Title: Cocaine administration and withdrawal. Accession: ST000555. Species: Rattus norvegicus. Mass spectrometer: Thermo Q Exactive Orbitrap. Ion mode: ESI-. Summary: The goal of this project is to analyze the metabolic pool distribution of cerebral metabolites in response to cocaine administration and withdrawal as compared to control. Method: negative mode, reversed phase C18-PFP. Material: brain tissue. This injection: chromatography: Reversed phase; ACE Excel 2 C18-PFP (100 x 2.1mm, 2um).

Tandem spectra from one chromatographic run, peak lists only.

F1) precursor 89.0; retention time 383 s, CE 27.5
88.0 5
88.9 100

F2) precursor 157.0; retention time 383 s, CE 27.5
95.1 1
96.9 1
111.1 3
113.0 13
127.0 1
138.9 12
157.0 100

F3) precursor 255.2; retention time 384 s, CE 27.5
211.0 4
236.9 100
238.0 7
246.0 1
255.0 18

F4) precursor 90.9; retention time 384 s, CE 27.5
59.1 4
71.0 7
89.0 3
90.9 100

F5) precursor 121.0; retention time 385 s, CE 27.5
77.1 2
92.9 1
120.9 100

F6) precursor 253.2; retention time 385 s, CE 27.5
162.2 3
178.8 5
208.5 10
209.3 5
213.1 2
225.8 4
234.0 22
234.9 100
235.9 7
237.2 2
242.6 3
244.0 13
245.0 3
253.1 25

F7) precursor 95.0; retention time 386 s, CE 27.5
95.0 100

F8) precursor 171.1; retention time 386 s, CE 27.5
78.9 2
83.1 2
87.0 2
99.1 2
113.1 2
125.0 5
126.0 4
127.1 20
136.1 2
141.0 1
142.0 1
151.8 3
153.2 26
171.2 100

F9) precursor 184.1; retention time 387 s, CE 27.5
57.0 11
69.1 11
89.0 71
97.0 29
100.9 17
109.0 15
121.3 15
123.0 13
139.1 100
140.2 24
141.1 32
155.1 30
165.0 96
167.0 21

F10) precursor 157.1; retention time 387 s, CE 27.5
99.0 2
112.1 1
113.0 6
139.0 9
140.9 1
155.4 1
157.0 100

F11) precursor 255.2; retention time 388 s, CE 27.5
211.0 3
236.0 6
236.9 100
237.9 6
245.8 7
246.9 6
255.1 22

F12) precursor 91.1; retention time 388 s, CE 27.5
58.9 5
70.9 6
88.9 2
90.9 100

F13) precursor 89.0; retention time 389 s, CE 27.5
88.0 8
89.0 100

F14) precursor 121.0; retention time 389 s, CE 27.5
77.0 5
120.9 100

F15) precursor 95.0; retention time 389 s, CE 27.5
77.0 1
94.8 100

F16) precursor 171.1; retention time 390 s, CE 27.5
59.1 1
76.6 1
79.0 1
111.1 3
112.9 1
125.2 7
127.0 19
141.2 1
143.0 2
148.4 2
151.9 5
153.2 20
154.1 2
171.1 100

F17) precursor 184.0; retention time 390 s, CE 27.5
57.1 8
88.9 46
101.0 13
109.0 19
120.9 7
123.1 9
125.1 8
139.1 91
140.1 23
141.1 8
153.1 5
155.1 22
164.9 100
184.2 8

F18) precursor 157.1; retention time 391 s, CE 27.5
79.0 1
92.1 1
110.0 1
113.0 9
127.1 1
130.0 1
137.9 3
139.0 12
148.7 2
157.1 100

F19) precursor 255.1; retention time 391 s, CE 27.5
193.0 1
198.1 1
210.0 1
212.3 1
232.9 1
234.7 1
235.8 12
236.9 100
238.1 7
241.1 1
245.0 3
245.8 2
246.9 5
255.0 13

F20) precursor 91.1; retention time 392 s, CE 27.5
59.0 4
70.9 7
88.8 3
90.9 100

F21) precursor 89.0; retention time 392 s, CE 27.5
88.1 7
89.0 100

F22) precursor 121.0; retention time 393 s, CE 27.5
77.1 3
93.0 1
121.0 100

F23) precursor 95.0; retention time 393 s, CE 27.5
95.0 100

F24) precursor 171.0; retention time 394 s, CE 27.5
98.2 3
108.9 4
110.9 2
115.1 2
125.3 2
126.2 4
127.1 19
128.0 1
141.9 1
143.2 2
151.9 6
153.1 22
157.0 1
171.1 100

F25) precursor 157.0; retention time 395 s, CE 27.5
84.1 1
97.0 1
98.9 1
100.9 2
111.1 2
113.0 6
114.1 1
125.5 1
129.0 1
137.0 2
138.9 6
157.0 100

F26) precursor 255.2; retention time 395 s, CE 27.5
158.0 1
183.0 1
195.1 1
197.3 1
211.1 9
212.2 1
224.0 1
236.3 17
237.0 100
238.0 2
240.1 3
244.9 1
246.0 10
254.9 31

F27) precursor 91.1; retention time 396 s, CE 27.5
59.0 6
70.9 7
88.9 3
91.0 100

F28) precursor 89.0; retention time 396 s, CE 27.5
88.9 100

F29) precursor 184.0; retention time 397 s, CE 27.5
69.1 7
88.9 35
93.1 6
101.0 11
109.1 32
121.1 8
137.1 7
139.0 100
140.0 11
140.9 13
155.1 15
165.0 90
166.0 16
167.2 8

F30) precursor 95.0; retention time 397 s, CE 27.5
94.0 4
94.9 100

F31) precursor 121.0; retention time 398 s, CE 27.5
76.8 3
120.9 100

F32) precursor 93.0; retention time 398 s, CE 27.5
61.0 1
92.9 100

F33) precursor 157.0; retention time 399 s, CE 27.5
94.9 1
99.1 1
101.0 3
111.2 1
112.0 1
112.9 7
138.0 2
138.9 6
142.0 1
157.0 100

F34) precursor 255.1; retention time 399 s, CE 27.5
112.9 3
125.0 2
142.3 2
153.3 2
155.0 2
210.1 3
211.0 3
236.1 14
236.9 100
238.1 5
245.1 4
246.0 32
247.0 5
255.1 33

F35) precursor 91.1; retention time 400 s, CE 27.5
59.0 8
71.0 6
88.9 4
91.0 100

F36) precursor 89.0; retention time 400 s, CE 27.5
88.0 10
89.0 100

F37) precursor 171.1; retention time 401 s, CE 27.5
102.0 1
115.1 1
124.9 6
126.3 7
127.1 27
129.0 1
136.1 1
138.3 1
141.1 2
142.0 3
152.0 3
153.1 14
171.1 100

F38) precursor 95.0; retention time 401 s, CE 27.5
94.0 6
94.9 100

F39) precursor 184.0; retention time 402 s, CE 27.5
56.8 13
88.8 41
91.9 6
97.0 16
101.1 7
108.8 12
121.1 16
137.0 8
139.0 100
141.0 30
155.1 25
165.0 82
167.3 8
184.1 8

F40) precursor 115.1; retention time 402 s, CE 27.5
97.1 1
114.9 100

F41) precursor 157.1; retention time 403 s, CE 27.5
71.1 1
85.1 1
87.0 1
101.0 2
110.0 1
111.0 1
112.1 1
113.0 8
128.1 1
138.2 2
139.2 6
140.9 1
157.1 100

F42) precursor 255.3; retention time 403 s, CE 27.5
113.0 3
169.4 2
184.9 1
209.2 1
211.0 9
213.1 2
233.4 2
234.8 1
236.0 4
237.0 100
238.0 5
245.8 2
247.1 12
255.1 27

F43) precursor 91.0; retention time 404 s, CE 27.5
58.9 7
71.0 6
75.1 1
89.0 5
90.8 100

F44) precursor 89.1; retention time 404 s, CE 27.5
88.1 17
89.0 100

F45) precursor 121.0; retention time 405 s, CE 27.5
76.9 4
93.1 1
120.9 100

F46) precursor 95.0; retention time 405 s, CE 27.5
94.0 3
94.9 100

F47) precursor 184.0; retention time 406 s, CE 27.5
56.9 9
69.2 7
88.9 36
100.9 14
109.0 15
113.0 5
139.0 100
140.9 13
144.9 4
155.1 7
156.1 5
164.9 65
165.9 13
167.1 4

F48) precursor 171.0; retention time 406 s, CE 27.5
97.1 1
99.2 1
109.1 3
112.8 1
125.1 4
126.1 5
127.0 29
138.8 1
140.0 1
140.9 1
143.1 2
152.6 14
153.3 6
171.1 100

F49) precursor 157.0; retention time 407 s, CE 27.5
84.9 2
96.9 1
101.0 1
110.9 1
111.8 2
112.9 16
126.0 1
127.1 1
129.1 1
137.3 2
139.2 7
157.0 100

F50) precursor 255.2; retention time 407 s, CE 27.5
182.0 2
193.2 1
195.0 3
197.0 8
211.0 9
223.0 2
235.9 9
236.9 100
238.0 8
245.3 7
246.2 12
247.0 5
253.6 5
255.0 56

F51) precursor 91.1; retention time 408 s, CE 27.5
58.9 5
71.0 6
89.0 5
90.9 100

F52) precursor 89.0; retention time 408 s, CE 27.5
71.0 1
89.0 100

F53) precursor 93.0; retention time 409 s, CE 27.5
92.9 100

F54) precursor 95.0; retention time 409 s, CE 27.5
94.1 4
95.0 100

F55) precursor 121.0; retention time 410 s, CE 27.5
77.1 4
93.0 1
121.0 100

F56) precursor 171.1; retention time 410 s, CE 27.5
78.9 2
97.0 1
110.1 1
111.1 2
125.1 10
126.0 6
127.0 27
128.0 3
141.0 1
143.2 1
152.2 4
153.1 23
154.1 10
171.0 100

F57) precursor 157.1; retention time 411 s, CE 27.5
71.0 1
97.1 1
100.9 2
111.1 1
111.8 1
113.0 5
113.9 1
127.0 1
128.1 1
129.9 1
139.1 13
157.1 100

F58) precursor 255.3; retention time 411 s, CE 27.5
154.0 2
157.0 1
183.1 2
185.4 2
195.1 2
210.9 7
212.1 3
235.9 10
237.0 100
238.0 7
245.3 13
246.0 11
246.9 6
255.1 19

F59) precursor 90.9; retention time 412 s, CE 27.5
59.0 8
71.0 8
89.0 2
90.9 100

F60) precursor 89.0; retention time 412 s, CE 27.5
71.1 1
89.0 100

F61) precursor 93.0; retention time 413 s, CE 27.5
91.9 1
93.0 100

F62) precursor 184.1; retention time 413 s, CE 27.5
56.9 14
88.9 64
96.8 26
109.0 26
111.1 12
137.1 14
139.0 80
140.1 24
141.1 26
153.0 11
154.6 11
165.0 100
166.2 10
166.9 31

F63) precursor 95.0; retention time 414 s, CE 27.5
94.9 100

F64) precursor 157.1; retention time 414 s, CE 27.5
96.1 2
99.1 1
101.0 3
111.0 4
112.2 5
112.9 16
115.2 1
127.0 1
138.1 1
138.9 7
157.1 100

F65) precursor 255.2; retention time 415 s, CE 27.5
111.0 6
186.0 1
192.9 5
210.9 5
212.2 2
213.1 2
226.7 2
235.9 7
236.9 100
237.9 14
240.0 2
245.7 19
246.9 18
255.1 31

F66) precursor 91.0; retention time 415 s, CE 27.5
58.9 3
70.9 6
88.7 2
90.9 100

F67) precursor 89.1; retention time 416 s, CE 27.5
88.0 6
89.0 100

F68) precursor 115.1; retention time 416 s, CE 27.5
97.0 2
114.9 100

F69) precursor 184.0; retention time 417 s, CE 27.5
68.8 17
74.1 8
89.0 30
97.0 11
100.9 5
109.1 15
110.0 7
126.0 5
138.9 100
147.1 5
153.0 9
165.0 48
166.1 20
184.0 6

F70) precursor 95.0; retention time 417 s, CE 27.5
94.1 6
94.9 100

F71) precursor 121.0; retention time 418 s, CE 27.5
76.9 4
93.1 2
121.0 100

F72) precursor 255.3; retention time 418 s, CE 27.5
139.0 3
153.9 2
182.2 5
211.2 6
211.9 4
225.0 6
233.6 6
236.0 11
237.0 100
237.9 9
245.0 5
246.0 34
247.0 6
255.1 46

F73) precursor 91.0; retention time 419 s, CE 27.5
58.9 3
70.9 6
89.0 4
90.9 100

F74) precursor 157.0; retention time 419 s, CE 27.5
58.8 1
70.9 1
85.0 1
98.9 1
111.0 1
113.1 10
125.0 2
127.9 2
129.0 2
138.1 2
139.0 10
147.5 2
157.1 100

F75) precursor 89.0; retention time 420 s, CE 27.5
87.8 6
89.0 100

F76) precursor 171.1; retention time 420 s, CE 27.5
106.1 1
109.1 3
112.9 1
125.3 4
126.2 2
127.1 40
128.0 1
141.0 4
142.1 3
143.0 3
151.9 2
153.0 15
155.1 3
171.1 100

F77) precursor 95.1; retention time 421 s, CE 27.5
77.0 1
94.9 100

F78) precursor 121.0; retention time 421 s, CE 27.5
76.9 1
92.9 1
120.9 100

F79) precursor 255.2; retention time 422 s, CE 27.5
191.0 5
197.7 1
198.6 2
210.3 2
211.0 6
212.1 2
222.8 3
236.2 19
236.9 100
238.0 7
245.0 9
245.8 18
247.0 3
255.3 31

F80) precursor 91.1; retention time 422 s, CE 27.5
59.0 6
70.9 8
88.9 4
91.0 100

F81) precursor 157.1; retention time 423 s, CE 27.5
71.0 1
95.0 3
96.1 2
99.0 2
100.9 2
111.2 4
113.0 7
127.1 1
128.8 1
137.0 1
139.1 14
154.9 1
157.0 100

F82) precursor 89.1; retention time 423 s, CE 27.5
88.0 14
88.9 100

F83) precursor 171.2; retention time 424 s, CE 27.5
97.0 2
109.1 3
111.3 1
112.3 1
125.0 3
126.1 7
127.0 31
130.0 1
141.0 1
143.1 1
151.9 4
153.0 22
153.9 2
171.1 100

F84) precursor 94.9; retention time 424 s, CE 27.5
94.3 8
95.0 100

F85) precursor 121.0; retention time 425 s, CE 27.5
77.1 6
92.9 1
120.9 100

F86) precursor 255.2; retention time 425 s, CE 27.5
165.0 5
185.0 3
193.1 2
196.9 2
210.2 4
211.1 15
212.1 2
232.9 15
235.9 12
236.8 100
238.2 11
241.2 2
245.8 21
255.1 39

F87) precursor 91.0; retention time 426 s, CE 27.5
59.0 4
70.9 6
89.0 4
90.8 100

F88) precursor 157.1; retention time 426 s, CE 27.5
71.1 1
112.0 1
113.1 7
129.1 2
138.0 2
139.0 6
157.1 100

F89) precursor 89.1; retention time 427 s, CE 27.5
88.0 12
89.0 100

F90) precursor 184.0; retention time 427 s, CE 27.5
69.2 11
72.8 13
89.1 67
100.9 11
108.8 28
125.0 22
126.1 14
137.0 9
138.9 71
140.0 20
141.1 8
165.1 100
166.0 26
181.2 13

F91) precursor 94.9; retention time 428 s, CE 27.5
94.9 100
